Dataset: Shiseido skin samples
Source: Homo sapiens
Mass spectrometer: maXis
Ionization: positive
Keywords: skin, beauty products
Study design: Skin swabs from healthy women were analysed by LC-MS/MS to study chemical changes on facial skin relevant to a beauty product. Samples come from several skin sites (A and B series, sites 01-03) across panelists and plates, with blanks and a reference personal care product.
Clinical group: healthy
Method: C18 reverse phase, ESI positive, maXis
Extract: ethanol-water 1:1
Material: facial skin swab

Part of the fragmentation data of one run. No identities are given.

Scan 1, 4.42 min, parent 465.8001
strong (>30%): 147.100 117.091 103.075 133.086
medium (5-30%): 275.165 235.154 177.113 313.214 368.882 118.095 161.112 187.113 338.889 405.295 231.136 335.083 180.102 203.059 199.095 202.118 449.816 101.056

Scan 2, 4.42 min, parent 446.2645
strong (>30%): 103.075 117.093 177.109 147.100 209.132 89.059
medium (5-30%): 195.108 446.262 387.954 444.245 421.248 133.085 325.217 175.112 332.807 430.153 428.847 353.210 371.783 410.263 213.140 254.123

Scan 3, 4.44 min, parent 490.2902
strong (>30%): 103.073 147.100 117.091 133.086
medium (5-30%): 191.126 177.111 89.061 103.096 168.099 118.095 333.197 161.118 268.154 129.073 87.079 403.229 435.267 282.194 388.965 238.923 249.173

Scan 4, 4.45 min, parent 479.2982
strong (>30%): 103.075 477.287 147.100 117.089 177.109 133.084 89.057 165.111
medium (5-30%): 205.136 297.189 161.114 235.097 103.121 87.042 283.175 267.172 132.054 156.106 260.116 366.873 417.267 265.080

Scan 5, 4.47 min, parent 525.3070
strong (>30%): 103.075 147.101
medium (5-30%): 191.131 177.104 133.088 89.058 180.107 522.326 101.058 175.093 117.090 522.963 267.175 355.239 385.825 167.098 523.276 205.143 253.155 249.167 102.076 273.903

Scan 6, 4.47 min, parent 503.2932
strong (>30%): 103.074 117.091 133.085 147.098 191.130
medium (5-30%): 297.192 320.882 177.110 279.178 223.104 433.273 233.135 118.101 151.082 161.118 118.086 492.775 436.761 187.117 389.218 479.532 85.064

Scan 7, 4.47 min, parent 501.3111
strong (>30%): 103.074 499.297 117.092 133.088 161.116
medium (5-30%): 147.099 177.113 341.215 206.149 221.137 184.114 146.092 359.869 191.124 275.151 90.060 277.101 175.137 90.975 413.202 89.057 115.076

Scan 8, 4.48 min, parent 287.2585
strong (>30%): 226.216
medium (5-30%): 227.221 270.240
weak (<5%): 271.249 271.171

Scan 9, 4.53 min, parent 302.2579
strong (>30%): 266.249
medium (5-30%): 284.257 226.214 267.245 236.237 285.259 193.031 137.061 112.081 183.179 264.236 221.221 137.008
weak (<5%): 238.214 200.201 237.239 210.219 268.849 275.158 247.222 268.247

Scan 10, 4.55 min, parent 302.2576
strong (>30%): 266.249 284.255
medium (5-30%): 267.250 183.174 236.234 113.060 261.144
weak (<5%): 200.191 264.233 149.105 184.185 285.148 248.235 170.194 254.252 255.257 256.063 269.920

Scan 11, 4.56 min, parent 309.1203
strong (>30%): 207.052 298.156 297.897 307.250 299.906 117.071 306.280 259.076 270.944 261.103 220.133 251.993 307.151
medium (5-30%): 199.112 297.767 95.963 249.230 272.877

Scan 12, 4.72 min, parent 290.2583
strong (>30%): 242.247 213.101 202.894 193.944 106.049 266.908 212.976 243.236 272.037 133.065 283.065 262.174
medium (5-30%): 234.903 273.188 273.159 211.198 288.296 281.747 219.254

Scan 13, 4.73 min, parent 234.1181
strong (>30%): 225.803 232.127 194.960 214.116 147.076 205.113 225.115 134.939 188.965 204.008 230.990 215.108 223.773 205.002 222.009 216.042
medium (5-30%): 226.052 222.814 206.778

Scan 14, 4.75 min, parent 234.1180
strong (>30%): 232.126 212.969 211.959
medium (5-30%): 153.018 198.933 160.050 203.017 204.001 230.982 194.972 171.131

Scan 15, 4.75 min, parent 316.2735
strong (>30%): 280.262 250.250
medium (5-30%): 281.269 298.272 99.078 251.254 88.074 227.100 204.878 278.239 94.071 231.053 214.214 110.104
weak (<5%): 262.255 256.904 263.233 237.118 83.054 81.069 314.338 137.093

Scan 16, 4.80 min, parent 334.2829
strong (>30%): 316.287
medium (5-30%): 163.147 83.083 293.895 102.052 320.922 253.100 211.148 133.984 199.226 101.072 316.324 142.048 167.062 301.198 317.288 120.060 280.272 261.216 194.948 93.066 261.148

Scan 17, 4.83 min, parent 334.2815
strong (>30%): 332.281 227.201
medium (5-30%): 316.292 221.222 316.318 132.099 205.125 166.120 228.201 229.202 298.265 133.083 259.138 314.205 280.263 287.068 332.215 317.286 308.908 99.039

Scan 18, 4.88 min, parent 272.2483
strong (>30%): 254.247
medium (5-30%): 255.254 104.069 236.240 256.263 224.246 167.142 261.931 244.059 208.202

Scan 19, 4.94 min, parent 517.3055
strong (>30%): 117.089 133.085 507.497 147.098 221.140 508.015 402.865
medium (5-30%): 133.067 481.271 515.291 173.099 131.104 394.122 505.483 501.199 177.121 129.090 506.047 311.204 246.125 103.074 229.922

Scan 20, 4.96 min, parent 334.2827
strong (>30%): 326.914 289.124 107.009 155.140 255.131 95.083 236.202 191.066 299.899 187.111 312.796 137.060 264.963 160.954 316.282 296.879

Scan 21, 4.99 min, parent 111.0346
strong (>30%): 88.024 79.016 100.029 97.027 99.011 108.957
medium (5-30%): 105.011 88.116 99.980

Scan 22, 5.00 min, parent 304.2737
strong (>30%): 268.262 286.275 286.332 185.069 165.106 242.248 250.257 271.926 285.036
medium (5-30%): 269.269 243.133 286.887 292.119

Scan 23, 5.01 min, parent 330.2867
strong (>30%): 294.280 295.277 312.288 259.901
medium (5-30%): 109.100 300.942 301.912 311.191 265.267 281.109 314.207 139.144 321.904 313.187 274.251 312.330 220.162 292.267 129.050 291.141 319.891 296.283

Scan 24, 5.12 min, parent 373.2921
strong (>30%): 254.247
medium (5-30%): 255.253
weak (<5%): 371.195 255.163 196.960

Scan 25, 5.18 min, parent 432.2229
strong (>30%): 119.085 415.211
medium (5-30%): 281.136 135.080 133.085 300.120 147.103 416.212 103.074 227.080 177.127 129.053 153.028 147.061 367.147 267.108 205.105
weak (<5%): 299.158 117.089 173.092 203.105 382.868

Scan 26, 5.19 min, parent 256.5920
strong (>30%): 245.092 254.098 135.077
medium (5-30%): 160.045 178.058 164.063 246.101 185.013 236.095 227.084 215.075 234.954 159.009 197.042 159.998 149.012 203.024 236.968 140.982 165.005 159.029 99.912

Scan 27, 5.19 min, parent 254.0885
strong (>30%): 245.098 236.095 234.951 128.987 232.941 135.078 242.951 169.049 195.911
medium (5-30%): 209.091 227.090 239.941 198.917 199.929 235.171 236.160

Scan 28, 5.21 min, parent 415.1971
strong (>30%): 119.084
medium (5-30%): 129.051 398.853 189.087 105.089 115.050 293.200 103.071 247.080 388.850 396.717 118.094 370.725 413.480 301.175 307.274 368.231 401.435 161.120 378.030 401.300 313.863

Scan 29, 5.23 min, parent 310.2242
strong (>30%): 292.896 302.170 275.014 197.043 215.868 155.082 270.926 95.083 175.155 151.073 264.242 277.155 244.912 276.901 243.126

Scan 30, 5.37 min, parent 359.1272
strong (>30%): 341.130
medium (5-30%): 190.953 154.930 323.117 342.133 305.112 172.945 306.104
weak (<5%): 195.919 241.147 191.199 174.942 75.041 247.057 192.883 333.812 261.131 117.094 324.108 342.256 115.075 136.924

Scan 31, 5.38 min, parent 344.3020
strong (>30%): 308.291 342.136 194.956 232.105 324.125 174.974 278.279
medium (5-30%): 167.042 175.078 264.925 109.098 181.123 246.157 301.144 326.302 279.281 342.291 279.180 290.282 192.877 262.770 97.864

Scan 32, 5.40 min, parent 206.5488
strong (>30%): 105.033
medium (5-30%): 197.011 160.993 204.056 107.040 106.036 179.005 195.047 188.066 170.958
weak (<5%): 151.981

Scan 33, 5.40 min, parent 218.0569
strong (>30%): 105.031 215.021 197.011
medium (5-30%): 179.001 195.046 106.033 207.056 77.037 76.962 187.092 216.023 86.060 160.994 201.021 113.968 184.006 196.945
weak (<5%): 105.142

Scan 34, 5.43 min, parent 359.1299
strong (>30%): 341.129 154.932 190.955
medium (5-30%): 208.964 342.117 272.890 305.101 149.060 255.246 204.873 91.057 127.144 239.125 342.302 241.197 330.882 341.236 323.138 221.939 343.136 192.874 174.945

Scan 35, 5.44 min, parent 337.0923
strong (>30%): 200.948 176.109 245.058 171.137 301.189 310.868 283.102 271.042
medium (5-30%): 268.136 215.884 205.255 304.291

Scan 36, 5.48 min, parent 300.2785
strong (>30%): 282.281
medium (5-30%): 283.280 104.071 252.267
weak (<5%): 262.971 137.133 211.206 280.950 264.265 284.180 209.043 105.068 226.897 287.081 283.250

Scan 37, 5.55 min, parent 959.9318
strong (>30%): 662.641 203.104 862.404 562.808 664.272 595.378 654.375 470.855 620.393 816.287 763.506 605.409 531.112 301.176 665.266 359.022 205.119 328.210 920.644 943.625 755.484 745.880

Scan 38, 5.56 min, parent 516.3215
strong (>30%): 147.100 103.076 177.109 133.085 117.092 252.161 205.143 246.143 175.140 89.059 191.129 129.089 364.199
medium (5-30%): 131.102 239.146 351.237 433.229 207.126 257.174 399.352 398.857 324.182

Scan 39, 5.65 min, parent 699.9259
strong (>30%): 103.074 697.406
medium (5-30%): 133.083 315.173 147.101 177.111 167.113 161.113 118.094 267.187 565.275 696.928 592.679 319.162 634.797 131.102 191.118 600.754 666.926 695.961 329.193 581.277

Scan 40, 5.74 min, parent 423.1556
strong (>30%): 405.160 406.159
medium (5-30%): 387.155 351.117 363.278 133.095 295.014 369.141 240.999 355.150 245.983 273.146 308.213 251.907 219.050 329.176 419.273 388.155 403.341 239.139 345.180 413.200

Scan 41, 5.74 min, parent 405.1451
strong (>30%): 387.151 303.158 277.009 258.995 351.132 403.244 223.105 367.360 247.085 278.006 369.133 81.067 359.208
medium (5-30%): 227.058 213.112 321.130 278.201 360.210 272.319 287.113 383.114 287.186

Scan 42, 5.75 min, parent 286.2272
strong (>30%): 104.070 268.227
medium (5-30%): 105.077
weak (<5%): 269.234 86.060 123.118 95.087 183.170

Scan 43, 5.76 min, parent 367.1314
strong (>30%): 287.190 305.191 269.184 288.195
medium (5-30%): 349.145 243.165 261.172 285.191 342.202 250.150 356.228 98.979 341.123 252.159 365.199 322.892 350.131 360.208 279.192 348.837 353.147 307.153

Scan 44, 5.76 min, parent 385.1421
strong (>30%): 367.147 287.186 261.175 243.163
medium (5-30%): 296.294 225.148 349.138 305.203 368.151 259.153 288.193 269.183 282.896 346.940 289.187 223.136 279.195 377.223 297.303 241.148 267.107 304.870

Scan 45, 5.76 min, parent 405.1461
strong (>30%): 385.158 403.284 287.194 367.146 278.788 387.150 401.146 147.104 376.706 223.093 247.086 368.152 165.024 261.176 383.111 303.156 352.205 131.109 259.157 277.009 186.072
medium (5-30%): 370.273

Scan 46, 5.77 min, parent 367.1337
strong (>30%): 287.190 305.201 349.139
medium (5-30%): 261.172 288.194 277.169 323.213 259.159 209.097 184.941 329.881 342.194 243.160 164.972 355.032 259.128 330.171 256.170 223.141 280.195 296.195 241.160

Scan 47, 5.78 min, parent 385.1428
strong (>30%): 367.145 287.188 305.200 243.164
medium (5-30%): 241.145 269.180 306.202 383.267 225.149 349.134 261.171 288.188 369.159 368.151 279.180 262.134 367.330 198.954 245.158 260.165 379.761 175.030

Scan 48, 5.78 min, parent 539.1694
strong (>30%): 117.090 227.134 133.087 89.059 263.091 375.211 213.141 147.102 536.304 181.092 257.129 295.198 79.055 506.315 145.123 193.119 447.242 421.323 242.934 145.084 167.152 516.367

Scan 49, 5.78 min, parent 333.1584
strong (>30%): 253.213 254.221 331.204
medium (5-30%): 299.896 313.181 286.031 316.155 151.108 151.151 285.011 209.133 306.195
weak (<5%): 173.972 323.035

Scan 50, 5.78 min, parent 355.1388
strong (>30%): 142.936 332.153 332.201 227.050 225.116 169.019 95.049 336.324 353.207 280.961 353.265
medium (5-30%): 187.111 326.922 210.190 136.940 292.196

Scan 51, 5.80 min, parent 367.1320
strong (>30%): 287.189 261.171 305.194
medium (5-30%): 243.161 259.157 349.131 306.199 269.169 327.889 303.184 213.227 289.229 201.040 229.076 331.176 273.172 349.059 277.174 352.789 351.263 261.062 307.197

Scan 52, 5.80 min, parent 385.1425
strong (>30%): 367.145 287.187
medium (5-30%): 349.135 305.207 243.166 288.194 279.183 369.148 368.148 262.179 269.183 287.149 270.179 367.213 241.149 273.140 273.042 369.224 307.203 367.369 261.178 267.161

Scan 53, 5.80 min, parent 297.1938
strong (>30%): 279.233 285.024 267.019 95.078 293.937 281.911 285.101
medium (5-30%): 159.839 272.076

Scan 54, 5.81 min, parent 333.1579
strong (>30%): 253.212
medium (5-30%): 254.213 318.172 313.192 325.023 195.142 301.897 331.162 331.215 188.023 149.057 258.892 330.920 233.079 288.791 272.988
weak (<5%): 280.171

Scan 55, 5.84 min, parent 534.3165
strong (>30%): 531.331 177.114 532.375 531.361 532.813 223.094 161.116 127.019 103.074 456.319 481.018 365.226 95.092 523.482 226.124 369.231 251.085 531.596 323.199 305.847 148.114 411.820

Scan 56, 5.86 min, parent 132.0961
strong (>30%): 86.093 113.961
medium (5-30%): 114.958

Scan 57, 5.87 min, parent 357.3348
strong (>30%): 296.293
medium (5-30%): 297.295 296.335

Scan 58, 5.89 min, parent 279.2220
strong (>30%): 95.085 137.130 123.117 261.225 191.139
medium (5-30%): 109.100 177.126 195.134 183.131 130.099 238.787 93.069 121.100 82.070 149.130 152.149 124.118 165.129 261.938 210.154 224.174 177.160

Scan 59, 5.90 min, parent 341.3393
strong (>30%): 296.294
medium (5-30%): 297.299 252.149 298.272 339.271 105.035 281.154 163.079
weak (<5%): 189.122 280.229 195.217 240.224 324.292 278.017

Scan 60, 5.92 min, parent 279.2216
strong (>30%): 95.084 209.157 195.139 260.910
medium (5-30%): 175.147 109.104 223.169 202.951 163.110 137.132 179.147 263.212 237.183 149.130 177.167 165.161 267.914 223.218 151.147 271.138 197.134 245.871
